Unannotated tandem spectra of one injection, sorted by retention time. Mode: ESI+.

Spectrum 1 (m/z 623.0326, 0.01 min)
{"peaks": [[269.9427, 42], [287.9507, 47], [289.9453, 74], [290.9314, 53], [291.9435, 36], [331.9568, 110], [333.9545, 37], [351.9652, 88], [352.9510, 39], [353.9594, 50], [373.9664, 39], [393.9752, 236], [395.9705, 45], [413.9818, 131], [415.9769, 146], [455.9920, 186], [457.9901, 50], [475.9992, 228], [477.9950, 406], [478.9897, 41], [539.9233, 58], [540.0103, 999], [541.0156, 106], [558.0208, 364], [559.0248, 56], [623.0365, 973]]}

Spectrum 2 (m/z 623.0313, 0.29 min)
{"peaks": [[269.9371, 43], [287.9480, 44], [289.9441, 67], [291.9402, 41], [329.9579, 39], [331.9538, 129], [333.9493, 51], [351.9603, 94], [353.9563, 43], [373.9637, 40], [393.9706, 236], [395.9674, 40], [413.9765, 148], [415.9723, 148], [455.9879, 203], [457.9836, 71], [475.9939, 251], [477.9892, 399], [478.9886, 53], [540.0058, 999], [541.0084, 119], [558.0172, 338], [559.0183, 49], [623.0316, 958]]}

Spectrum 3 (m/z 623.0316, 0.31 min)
{"peaks": [[287.9471, 41], [289.9427, 58], [291.9384, 40], [331.9532, 99], [351.9587, 76], [353.9554, 39], [393.9697, 202], [395.9669, 39], [413.9765, 137], [415.9716, 137], [455.9872, 175], [457.9820, 55], [475.9923, 199], [477.9885, 367], [478.9886, 43], [540.0055, 977], [541.0077, 118], [558.0154, 328], [559.0175, 38], [623.0304, 999]]}

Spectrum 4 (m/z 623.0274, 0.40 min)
{"peaks": [[289.9417, 47], [331.9560, 109], [351.9582, 89], [353.9575, 43], [373.9643, 38], [393.9704, 206], [413.9788, 123], [415.9729, 112], [455.9888, 165], [457.9873, 43], [475.9963, 195], [477.9930, 364], [478.9852, 44], [540.0089, 986], [541.0125, 109], [558.0170, 317], [559.0222, 40], [623.0330, 999]]}

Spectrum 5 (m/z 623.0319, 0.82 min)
{"peaks": [[289.9448, 55], [311.9493, 36], [331.9556, 107], [351.9648, 62], [353.9590, 42], [373.9675, 38], [393.9751, 155], [413.9804, 108], [415.9789, 117], [455.9948, 148], [457.9910, 55], [476.0006, 171], [477.9960, 336], [540.0154, 874], [541.0147, 90], [557.9575, 37], [558.0261, 316], [623.0389, 999]]}

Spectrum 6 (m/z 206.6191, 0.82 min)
{"peaks": [[95.0589, 23], [101.0372, 31], [107.0642, 22], [110.0728, 999], [111.0786, 29], [112.0926, 38], [120.0840, 25], [121.0348, 32], [122.0659, 29], [126.0692, 23], [129.1002, 57], [130.0512, 76], [136.0904, 32], [138.0639, 33], [139.0891, 37], [147.0428, 26], [147.0903, 25], [147.1084, 27], [148.0905, 23], [155.0928, 42], [156.0778, 93], [166.0563, 42], [167.0890, 50], [175.1165, 26], [176.1152, 162], [195.0863, 26], [199.0657, 23], [204.1130, 28]]}

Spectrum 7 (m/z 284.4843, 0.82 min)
{"peaks": [[110.0719, 759], [111.0744, 59], [129.1030, 82], [138.0656, 67], [141.1012, 47], [152.0689, 63], [156.0772, 867], [157.1065, 60], [166.0630, 103], [167.0912, 46], [169.0965, 100], [185.1031, 146], [186.1227, 79], [207.1227, 341], [209.1267, 45], [211.1183, 999], [212.1217, 80], [217.1068, 92], [228.1454, 455], [229.1514, 68], [231.1285, 73], [232.1176, 48], [235.1202, 491], [236.1206, 149], [249.1505, 47], [253.1301, 255], [254.1305, 52], [267.1579, 63]]}

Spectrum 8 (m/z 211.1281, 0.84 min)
{"peaks": [[95.0626, 30], [110.0723, 999], [111.0754, 90], [115.0879, 25], [129.1034, 74], [138.1266, 34], [154.0746, 21], [156.0770, 434], [157.0811, 40], [162.1028, 43], [175.1213, 26], [176.1217, 48], [183.1494, 46], [207.1254, 29]]}

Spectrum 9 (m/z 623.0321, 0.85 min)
{"peaks": [[125.9920, 37], [269.9365, 46], [287.9456, 43], [289.9433, 62], [290.9283, 38], [291.9403, 40], [311.9474, 43], [329.9554, 40], [331.9521, 107], [351.9603, 91], [353.9564, 46], [393.9721, 219], [395.9670, 41], [413.9788, 123], [415.9733, 125], [455.9865, 179], [457.9848, 55], [475.9947, 215], [477.9887, 369], [478.9879, 49], [540.0063, 991], [541.0095, 118], [558.0161, 335], [623.0326, 999]]}

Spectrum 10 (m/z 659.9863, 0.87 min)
{"peaks": [[158.9621, 54], [177.0613, 405], [178.0688, 35], [191.0764, 999], [192.0784, 59], [193.0339, 31], [200.0404, 92], [207.0500, 145], [226.9520, 227], [242.9276, 30], [245.0471, 52], [259.0648, 70], [276.1082, 36], [305.1216, 32], [313.0366, 165], [319.1373, 30], [321.0358, 72], [327.0515, 148], [331.1347, 38], [345.1487, 155], [359.1601, 76], [378.9019, 33], [389.0240, 40], [399.1163, 29], [413.1392, 66], [427.1544, 51], [436.1121, 30], [449.0165, 36]]}

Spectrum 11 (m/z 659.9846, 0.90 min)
{"peaks": [[158.9639, 272], [174.9399, 72], [177.0601, 318], [191.0771, 839], [192.0834, 104], [193.0338, 71], [200.0391, 148], [207.0552, 71], [226.9515, 999], [227.9573, 70], [230.9279, 47], [242.9253, 175], [270.9771, 59], [313.0379, 215], [327.0526, 228], [328.0472, 106], [345.1461, 102], [347.1689, 44], [362.9272, 132], [368.1220, 44], [370.1058, 52], [399.1236, 47], [410.0782, 47], [413.1397, 85], [415.1921, 43], [427.1412, 55], [430.9111, 98], [449.1169, 47]]}

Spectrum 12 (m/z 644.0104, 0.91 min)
{"peaks": [[106.9502, 53], [158.9647, 487], [164.9184, 37], [177.0608, 662], [191.0763, 401], [192.0779, 80], [193.0395, 33], [200.0404, 118], [207.0487, 53], [226.9514, 999], [227.9539, 58], [242.9272, 227], [245.0463, 50], [259.0648, 47], [278.1393, 33], [313.0367, 130], [327.0524, 99], [336.0175, 38], [362.9231, 120], [370.1019, 37], [374.1636, 44], [427.1483, 35], [428.1451, 33], [430.9206, 42], [441.2295, 36], [506.2091, 43], [557.1442, 32], [644.0106, 286]]}

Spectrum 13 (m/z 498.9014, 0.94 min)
{"peaks": [[148.0844, 55], [153.0608, 55], [157.1086, 58], [158.9645, 999], [175.1161, 102], [177.0619, 202], [188.1033, 78], [191.0769, 254], [194.0864, 59], [213.0863, 53], [214.0162, 56], [219.0784, 121], [226.1205, 67], [226.9503, 605], [231.0680, 54], [273.0951, 65], [274.0385, 62], [279.1545, 56], [285.1585, 59], [290.1581, 68], [361.1158, 54], [365.1016, 81], [370.1394, 69], [400.3433, 59], [430.1956, 187], [432.2542, 54], [440.1601, 56], [449.2007, 69]]}

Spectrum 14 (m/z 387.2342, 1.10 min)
{"peaks": [[118.0863, 444], [119.0891, 39], [129.1011, 39], [130.0495, 22], [195.0767, 22], [210.1224, 44], [211.1081, 690], [212.1074, 65], [244.1274, 23], [270.1554, 999], [271.1594, 127]]}

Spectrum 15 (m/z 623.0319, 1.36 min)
{"peaks": [[287.9456, 37], [289.9432, 65], [290.9265, 47], [311.9466, 36], [331.9536, 101], [351.9580, 93], [373.9654, 37], [393.9706, 195], [413.9777, 155], [415.9732, 116], [455.9879, 181], [457.9814, 73], [475.9929, 212], [477.9894, 353], [540.0061, 999], [541.0087, 117], [558.0172, 317], [623.0316, 972]]}

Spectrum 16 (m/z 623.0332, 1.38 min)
{"peaks": [[125.9912, 43], [269.9386, 39], [274.9333, 38], [287.9488, 41], [289.9422, 71], [331.9533, 115], [333.9485, 52], [351.9592, 88], [353.9540, 57], [373.9649, 37], [393.9709, 239], [395.9678, 43], [413.9772, 160], [415.9719, 124], [455.9878, 181], [457.9828, 46], [475.9922, 202], [477.9907, 367], [478.9892, 51], [540.0050, 999], [541.0081, 122], [558.0162, 316], [559.0197, 37], [623.0317, 985]]}

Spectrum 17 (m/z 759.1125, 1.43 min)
{"peaks": [[121.0666, 238], [136.0611, 81], [137.0538, 52], [138.0951, 193], [140.0652, 182], [140.0810, 140], [141.0711, 67], [211.1390, 54], [299.0763, 62], [441.9370, 53], [450.9924, 59], [540.0067, 60], [622.0277, 999], [623.0461, 133], [644.0358, 59]]}

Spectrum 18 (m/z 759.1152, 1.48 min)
{"peaks": [[121.0656, 222], [122.0728, 47], [123.0683, 37], [136.0600, 180], [138.0878, 46], [140.0649, 38], [140.0822, 37], [184.1344, 88], [253.0795, 45], [331.9436, 40], [498.8357, 39], [542.2449, 41], [622.0267, 999], [623.0400, 121]]}

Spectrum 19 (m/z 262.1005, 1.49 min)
{"peaks": [[100.0385, 60], [107.0490, 108], [110.0669, 162], [120.0083, 52], [125.9910, 51], [126.0516, 57], [141.0663, 151], [145.0547, 52], [147.0395, 95], [147.1095, 98], [149.0804, 73], [151.0818, 53], [153.0650, 86], [155.0024, 52], [156.0841, 53], [178.9417, 54], [185.0639, 59], [188.1446, 66], [190.0002, 51], [191.1397, 64], [197.0914, 999], [198.0970, 122], [204.0891, 103], [216.1235, 51], [235.1207, 86]]}

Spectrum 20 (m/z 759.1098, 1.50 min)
{"peaks": [[121.0641, 256], [122.0674, 47], [136.0621, 51], [138.0672, 40], [138.0889, 87], [140.0692, 69], [249.0473, 31], [286.0942, 45], [310.9410, 36], [427.3030, 31], [435.0796, 29], [477.9750, 38], [492.8094, 42], [622.0281, 999], [623.0298, 101]]}

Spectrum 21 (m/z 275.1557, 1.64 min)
{"peaks": [[110.0711, 78], [112.0871, 24], [115.0856, 24], [118.0647, 20], [119.0489, 153], [120.0798, 22], [129.1018, 295], [130.1043, 49], [136.0757, 808], [137.0787, 69], [139.0875, 24], [143.1167, 81], [147.0418, 79], [175.1174, 39], [187.1077, 999], [188.1084, 70], [195.0791, 41], [200.1372, 40], [208.1127, 22], [211.1192, 27], [246.1562, 26]]}

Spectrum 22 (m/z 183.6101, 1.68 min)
{"peaks": [[95.0502, 36], [110.0715, 999], [111.0746, 85], [116.0711, 34], [119.0490, 70], [123.0442, 66], [136.0755, 118], [147.0435, 28], [156.0750, 47]]}

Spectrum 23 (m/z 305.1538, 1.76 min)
{"peaks": [[112.0861, 24], [115.0868, 29], [119.0515, 22], [129.1010, 53], [136.0755, 274], [137.0773, 32], [138.0638, 48], [150.0535, 26], [156.1027, 20], [175.1193, 22], [184.1080, 38], [185.0938, 111], [197.1051, 21], [201.1236, 57], [202.1221, 32], [203.1029, 79], [204.1063, 27], [209.1025, 127], [227.1132, 999], [228.1158, 110], [244.1404, 696], [245.1481, 41]]}

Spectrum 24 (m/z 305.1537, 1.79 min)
{"peaks": [[110.0731, 29], [112.0889, 28], [115.0860, 46], [119.0482, 21], [136.0756, 255], [137.0790, 39], [138.0650, 40], [155.0792, 22], [155.1192, 30], [157.0949, 20], [157.1111, 27], [173.1272, 47], [185.0946, 105], [197.1020, 28], [201.1238, 68], [202.1186, 39], [203.1013, 75], [209.1033, 121], [210.1032, 27], [227.1138, 999], [228.1165, 83], [244.1404, 647], [245.1398, 74], [275.1490, 52], [303.1410, 22]]}

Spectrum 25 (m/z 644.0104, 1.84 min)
{"peaks": [[109.0301, 179], [142.0512, 282], [143.0787, 179], [155.0858, 187], [171.0793, 236], [175.1184, 337], [188.1025, 266], [206.0437, 166], [258.1006, 294], [268.1309, 506], [269.1277, 236], [277.1261, 189], [281.1239, 164], [284.1593, 173], [316.1648, 258], [326.1447, 207], [327.1720, 193], [373.1395, 311], [373.1708, 262], [390.1658, 298], [397.1979, 187], [414.2131, 185], [456.2165, 418], [457.2253, 217], [487.2100, 999], [504.2520, 191], [522.2623, 193], [644.0127, 841]]}

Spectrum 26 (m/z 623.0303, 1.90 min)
{"peaks": [[269.9372, 51], [287.9481, 45], [289.9440, 64], [290.9276, 42], [291.9376, 47], [329.9564, 39], [331.9537, 118], [333.9480, 36], [351.9601, 92], [352.9420, 33], [353.9557, 49], [373.9641, 42], [391.9758, 37], [393.9694, 238], [395.9641, 52], [413.9744, 150], [415.9712, 150], [455.9843, 190], [457.9812, 66], [475.9918, 235], [477.9878, 403], [478.9905, 46], [540.0045, 999], [541.0074, 128], [558.0139, 311], [559.0206, 33], [623.0295, 867]]}

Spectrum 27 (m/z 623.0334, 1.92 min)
{"peaks": [[287.9468, 44], [289.9411, 56], [291.9388, 39], [329.9573, 53], [331.9536, 110], [333.9489, 36], [351.9578, 72], [353.9559, 42], [373.9625, 37], [393.9695, 186], [395.9695, 39], [413.9746, 126], [415.9710, 127], [455.9854, 175], [457.9845, 60], [475.9924, 193], [477.9893, 383], [540.0040, 978], [541.0090, 121], [558.0164, 323], [559.0164, 38], [623.0295, 999]]}

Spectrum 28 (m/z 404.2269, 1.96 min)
{"peaks": [[110.0717, 168], [115.0863, 67], [130.0538, 84], [147.0772, 345], [155.0918, 103], [166.0613, 56], [176.1211, 67], [185.1608, 60], [186.0917, 78], [227.1054, 183], [231.1238, 360], [232.1329, 67], [244.1283, 999], [245.1334, 87], [249.0974, 63], [249.1376, 69], [251.1472, 65], [266.1262, 135], [266.1607, 171], [294.1229, 162], [299.1766, 69], [305.1404, 87], [317.1929, 73], [323.1415, 149], [323.1830, 56], [324.1440, 69], [351.1421, 111], [394.2240, 104]]}

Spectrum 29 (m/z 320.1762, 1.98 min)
{"peaks": [[110.0731, 61], [112.0892, 79], [124.0422, 56], [127.0939, 47], [136.0738, 138], [143.1197, 141], [154.0590, 51], [155.0826, 62], [156.0833, 51], [173.1341, 110], [174.1342, 80], [175.1154, 91], [177.1068, 50], [183.1123, 49], [186.0887, 63], [188.1045, 170], [216.1037, 269], [226.1222, 80], [233.1305, 430], [234.1322, 103], [260.1417, 134], [261.1268, 999], [262.1289, 185], [286.1511, 51], [303.1543, 47], [303.1851, 48], [317.1437, 51], [320.1765, 308]]}

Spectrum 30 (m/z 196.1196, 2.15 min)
{"peaks": [[95.0629, 49], [98.1001, 53], [103.0597, 463], [104.0917, 54], [120.0762, 999], [120.1158, 180], [120.1316, 149], [121.0727, 136], [121.0935, 80], [124.1071, 113], [124.1268, 57], [130.0565, 95], [130.0861, 142], [133.0639, 50], [138.0718, 49], [141.1423, 86], [141.1627, 89], [146.0534, 55], [150.1241, 47], [154.0658, 166], [155.0701, 62], [169.0351, 48], [169.1362, 187], [170.0850, 60], [171.0304, 49], [174.1323, 59], [175.1332, 72], [194.1259, 72]]}

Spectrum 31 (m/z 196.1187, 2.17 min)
{"peaks": [[98.0526, 43], [103.0106, 31], [103.0496, 328], [113.9363, 29], [119.0731, 49], [120.0768, 999], [120.1339, 97], [121.0820, 88], [121.1448, 37], [124.1022, 43], [127.0874, 41], [127.1033, 38], [130.0889, 99], [130.1267, 40], [131.0795, 43], [133.0970, 29], [141.1331, 39], [147.1028, 48], [147.1239, 29], [148.0725, 39], [149.1091, 42], [153.1950, 29], [154.0616, 42], [155.1179, 40], [164.1328, 32], [169.1290, 112], [169.1497, 47], [171.0199, 30]]}

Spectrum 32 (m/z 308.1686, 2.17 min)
{"peaks": [[98.0558, 91], [103.0500, 28], [110.0694, 44], [112.0789, 27], [122.0942, 24], [125.0662, 53], [127.0845, 81], [129.0985, 56], [132.0792, 24], [153.0979, 28], [154.0565, 30], [155.0813, 737], [156.0703, 43], [156.0882, 62], [167.1094, 196], [168.1188, 46], [168.1763, 25], [175.1113, 44], [194.1315, 37], [195.1075, 999], [196.1140, 122], [197.0987, 39], [221.0977, 25], [223.1348, 31], [225.1656, 27], [239.1233, 33], [261.0999, 35], [271.1517, 25]]}

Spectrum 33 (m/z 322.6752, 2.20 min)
{"peaks": [[110.0735, 123], [112.0857, 93], [116.0653, 100], [120.0801, 117], [129.1066, 133], [136.0741, 71], [141.0653, 83], [143.0776, 173], [143.1190, 999], [144.1234, 75], [158.0936, 229], [159.0797, 114], [171.0788, 320], [172.0840, 79], [173.1283, 605], [174.1334, 136], [175.1194, 881], [187.0722, 289], [208.1092, 75], [226.1195, 100], [227.1052, 79], [229.0530, 75], [269.1237, 159], [286.1569, 76], [288.1336, 71], [300.1236, 132], [304.1667, 84], [304.1950, 96]]}

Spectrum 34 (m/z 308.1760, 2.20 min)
{"peaks": [[98.0648, 59], [110.0717, 45], [114.0360, 32], [117.0715, 49], [120.0684, 41], [120.0841, 47], [125.0727, 233], [127.0908, 94], [129.1059, 41], [136.0707, 43], [140.0825, 60], [155.0812, 829], [156.0733, 52], [156.0932, 48], [165.1639, 32], [167.1224, 307], [168.1227, 74], [175.1138, 70], [176.1433, 39], [194.1343, 69], [195.1155, 999], [196.1113, 123], [209.1052, 59], [215.0917, 39], [229.1252, 31], [235.1573, 40], [255.1435, 32], [288.2061, 33]]}

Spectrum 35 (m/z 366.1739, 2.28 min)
{"peaks": [[101.0647, 63], [110.0726, 261], [116.0562, 97], [116.0748, 71], [119.0518, 150], [120.0784, 67], [134.0621, 73], [136.0810, 726], [152.1213, 74], [154.0029, 60], [158.0160, 67], [162.0774, 60], [167.0868, 66], [175.1329, 75], [178.1302, 165], [202.0648, 61], [203.1165, 999], [204.0822, 79], [204.1239, 151], [213.0976, 70], [223.1263, 71], [223.1588, 70], [233.1189, 63], [233.1451, 159], [247.1798, 65], [251.1356, 67], [272.1438, 122], [327.2105, 68]]}

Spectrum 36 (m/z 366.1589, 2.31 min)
{"peaks": [[110.0678, 101], [113.0658, 36], [119.0465, 124], [129.1042, 54], [136.0735, 539], [143.0744, 33], [147.0361, 70], [155.0743, 36], [164.0986, 29], [171.0690, 29], [178.1295, 41], [183.0835, 30], [185.0641, 38], [203.1012, 999], [204.0979, 74], [205.1013, 42], [211.1431, 29], [213.1212, 29], [217.0979, 30], [223.1454, 61], [233.1160, 44], [234.1335, 30], [243.1870, 27], [251.1461, 44], [261.1187, 33], [272.1329, 59], [281.1117, 31], [361.1724, 27]]}

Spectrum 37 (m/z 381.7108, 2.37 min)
{"peaks": [[115.0896, 56], [119.0539, 136], [128.0826, 40], [129.0653, 43], [129.1039, 422], [130.1026, 59], [136.0737, 999], [137.0757, 66], [146.0909, 64], [147.0437, 92], [181.0970, 196], [211.1413, 62], [215.1395, 353], [222.1251, 42], [232.1317, 46], [232.1452, 54], [239.1176, 84], [239.1508, 236], [240.1317, 196], [257.1294, 69], [258.0748, 75], [275.1017, 59], [309.1532, 44], [337.1794, 50], [343.2299, 59], [350.1841, 50], [367.2102, 80], [379.1986, 85]]}

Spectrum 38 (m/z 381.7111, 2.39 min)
{"peaks": [[101.0733, 42], [119.0470, 109], [129.0651, 46], [129.0997, 238], [136.0750, 999], [137.0749, 66], [138.0782, 50], [147.0425, 113], [148.0531, 43], [181.0966, 197], [211.1196, 54], [215.1374, 402], [216.1398, 97], [226.1546, 68], [239.1145, 87], [239.1528, 215], [240.1002, 69], [240.1380, 161], [257.1289, 58], [258.0699, 41], [325.2335, 60], [343.2271, 52], [350.1689, 46], [351.1610, 39], [367.1993, 44], [368.1837, 49], [368.2054, 46], [379.2047, 39]]}

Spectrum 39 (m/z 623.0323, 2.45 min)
{"peaks": [[125.9943, 34], [269.9357, 35], [287.9452, 36], [289.9461, 61], [291.9302, 35], [329.9559, 40], [331.9524, 97], [333.9463, 48], [351.9620, 91], [353.9462, 38], [373.9587, 48], [393.9697, 180], [395.9656, 43], [413.9742, 146], [415.9744, 129], [416.9574, 34], [455.9854, 192], [457.9870, 60], [475.9975, 215], [477.9911, 383], [478.9862, 64], [540.0067, 908], [541.0084, 124], [558.0208, 310], [559.0177, 41], [623.0351, 999]]}

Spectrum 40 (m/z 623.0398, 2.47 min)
{"peaks": [[287.9540, 44], [289.9506, 63], [291.9458, 40], [331.9630, 90], [333.9573, 36], [351.9670, 65], [353.9650, 45], [373.9699, 38], [393.9794, 203], [395.9776, 39], [413.9857, 124], [415.9833, 131], [455.9984, 176], [457.9933, 55], [476.0051, 200], [477.9996, 371], [478.9957, 42], [540.0182, 896], [541.0210, 105], [558.0291, 302], [559.0334, 40], [623.0451, 999]]}

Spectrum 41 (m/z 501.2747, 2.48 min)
{"peaks": [[155.0898, 61], [157.1369, 741], [158.1367, 61], [167.0831, 89], [184.1012, 53], [185.1318, 217], [195.0858, 78], [203.1062, 999], [204.1012, 56], [211.1114, 58], [212.1023, 113], [228.1395, 77], [239.1132, 76], [241.0894, 287], [241.1221, 67], [256.1364, 83], [258.1107, 57], [282.1098, 79], [283.1051, 205], [284.1038, 99], [285.1086, 65], [299.1166, 54], [299.1779, 180], [300.1373, 80], [317.1539, 151], [317.1942, 59], [441.2133, 54], [501.2820, 53]]}

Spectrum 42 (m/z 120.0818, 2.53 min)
{"peaks": [[102.0486, 87], [103.0558, 999], [104.0595, 132], [118.0680, 54], [120.0816, 167]]}

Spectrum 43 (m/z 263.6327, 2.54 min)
{"peaks": [[96.0566, 45], [107.0574, 52], [110.0749, 999], [111.0742, 48], [120.0758, 41], [120.0907, 50], [129.0985, 53], [138.0511, 39], [141.0720, 131], [143.1154, 80], [147.1127, 37], [156.0827, 69], [157.1431, 64], [166.0691, 130], [181.1184, 47], [193.1281, 39], [209.1056, 174], [210.0854, 36], [210.1228, 44], [211.1474, 37], [223.1618, 55], [227.0730, 72], [227.1176, 854], [228.1277, 151], [234.1244, 51], [244.1744, 81], [251.1630, 93], [254.1564, 45]]}

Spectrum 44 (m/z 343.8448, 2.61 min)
{"peaks": [[110.0564, 387], [110.0791, 999], [120.0881, 245], [129.1127, 165], [130.0891, 174], [143.1149, 138], [147.1161, 309], [168.1060, 101], [176.1188, 99], [203.1317, 135], [213.1246, 98], [215.1397, 118], [217.1388, 448], [222.0384, 145], [226.1580, 195], [240.1390, 200], [244.1233, 108], [244.1686, 944], [245.1369, 133], [245.1718, 144], [266.1624, 287], [268.1311, 174], [287.0645, 115], [295.1872, 104], [315.0493, 135], [321.2036, 122], [341.1823, 237], [342.1869, 154]]}

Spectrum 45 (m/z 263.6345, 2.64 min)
{"peaks": [[98.0585, 60], [102.0584, 51], [110.0712, 999], [111.0718, 66], [115.0484, 37], [120.0838, 42], [129.0990, 74], [136.0741, 73], [141.0695, 45], [143.1173, 139], [144.1171, 60], [147.1118, 139], [156.0754, 97], [157.1303, 63], [166.0608, 159], [166.0869, 42], [178.1308, 65], [181.1084, 80], [209.1037, 225], [226.1552, 57], [227.1130, 709], [228.1165, 77], [229.1290, 45], [234.1219, 61], [237.0998, 82], [244.1662, 192], [249.0958, 56], [251.1527, 92]]}

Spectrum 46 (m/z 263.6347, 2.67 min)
{"peaks": [[95.0649, 74], [102.0568, 51], [110.0714, 999], [111.0766, 86], [120.0835, 108], [129.1007, 73], [136.0583, 41], [136.0805, 71], [138.0649, 50], [143.1170, 88], [147.1154, 75], [150.0765, 43], [158.0577, 39], [166.0641, 112], [181.1029, 39], [200.1404, 43], [209.1028, 174], [223.1572, 54], [226.1507, 39], [227.1144, 751], [228.1149, 43], [231.1185, 80], [234.1219, 97], [244.1640, 301], [245.1402, 51], [245.1702, 105], [251.1491, 130], [253.1619, 56]]}

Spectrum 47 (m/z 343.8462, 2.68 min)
{"peaks": [[110.0717, 999], [111.0760, 79], [115.0882, 55], [120.0812, 83], [129.1017, 243], [130.0856, 209], [147.1138, 188], [155.0919, 67], [175.1060, 64], [184.1427, 84], [199.1050, 52], [213.0848, 67], [217.1320, 174], [226.1511, 103], [227.1585, 49], [240.1361, 62], [244.1656, 670], [245.1293, 89], [245.1667, 82], [248.1483, 94], [249.1334, 51], [266.1610, 224], [267.1590, 49], [268.1296, 60], [288.1508, 70], [313.1905, 59], [323.1716, 58], [341.1777, 182]]}

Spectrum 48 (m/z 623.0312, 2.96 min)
{"peaks": [[204.9739, 38], [245.9370, 38], [269.9372, 37], [287.9485, 37], [289.9453, 65], [290.9267, 51], [291.9381, 42], [311.9496, 36], [329.9597, 35], [331.9532, 137], [333.9481, 36], [351.9607, 81], [353.9577, 59], [393.9713, 243], [395.9661, 39], [411.9823, 36], [413.9785, 153], [415.9727, 136], [455.9874, 185], [457.9841, 79], [475.9938, 232], [477.9897, 381], [478.9900, 49], [540.0066, 999], [541.0072, 116], [558.0176, 362], [559.0226, 35], [623.0322, 916]]}

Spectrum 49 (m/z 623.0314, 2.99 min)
{"peaks": [[269.9368, 36], [287.9469, 36], [289.9444, 70], [291.9402, 39], [329.9566, 39], [331.9544, 101], [351.9603, 76], [353.9519, 38], [373.9648, 36], [393.9694, 232], [395.9650, 45], [413.9778, 148], [415.9738, 140], [455.9874, 199], [457.9844, 50], [475.9934, 202], [477.9902, 382], [540.0055, 985], [541.0097, 131], [558.0167, 327], [623.0317, 999]]}

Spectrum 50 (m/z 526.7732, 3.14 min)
{"peaks": [[110.0715, 232], [129.1039, 61], [166.0561, 63], [178.1333, 102], [186.0893, 75], [203.1032, 999], [204.1066, 148], [223.1553, 310], [226.1170, 126], [239.1487, 82], [242.1637, 64], [244.1294, 63], [251.1483, 210], [257.1714, 56], [280.1397, 82], [316.1309, 61], [317.1381, 60], [341.2246, 91], [342.2176, 93], [358.1487, 56], [361.1939, 61], [362.1963, 61], [363.2143, 56], [368.1884, 61], [373.1732, 65], [379.2157, 84], [412.2320, 80], [430.2315, 76]]}

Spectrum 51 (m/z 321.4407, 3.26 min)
{"peaks": [[110.0718, 589], [112.0847, 156], [113.0743, 91], [120.0804, 244], [129.1048, 181], [131.0568, 88], [152.1417, 107], [156.0749, 94], [166.0595, 132], [175.1223, 133], [176.1240, 123], [178.0896, 80], [181.1344, 88], [183.1505, 206], [185.1033, 90], [211.1461, 111], [221.1047, 88], [221.1418, 135], [231.1245, 999], [235.1203, 155], [238.1702, 98], [248.1107, 79], [249.0948, 99], [249.1366, 320], [266.1644, 140], [269.1600, 120], [272.1366, 518], [305.1356, 98]]}

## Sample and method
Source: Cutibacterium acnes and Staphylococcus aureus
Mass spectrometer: maXis
Setting: anaerobic
Treatment: coculture
Strain: KPA171202 and JE2
Material: culture XAD16 extract
Extract: methanol-water (4:1)
Medium: BHI with XAD16
Method: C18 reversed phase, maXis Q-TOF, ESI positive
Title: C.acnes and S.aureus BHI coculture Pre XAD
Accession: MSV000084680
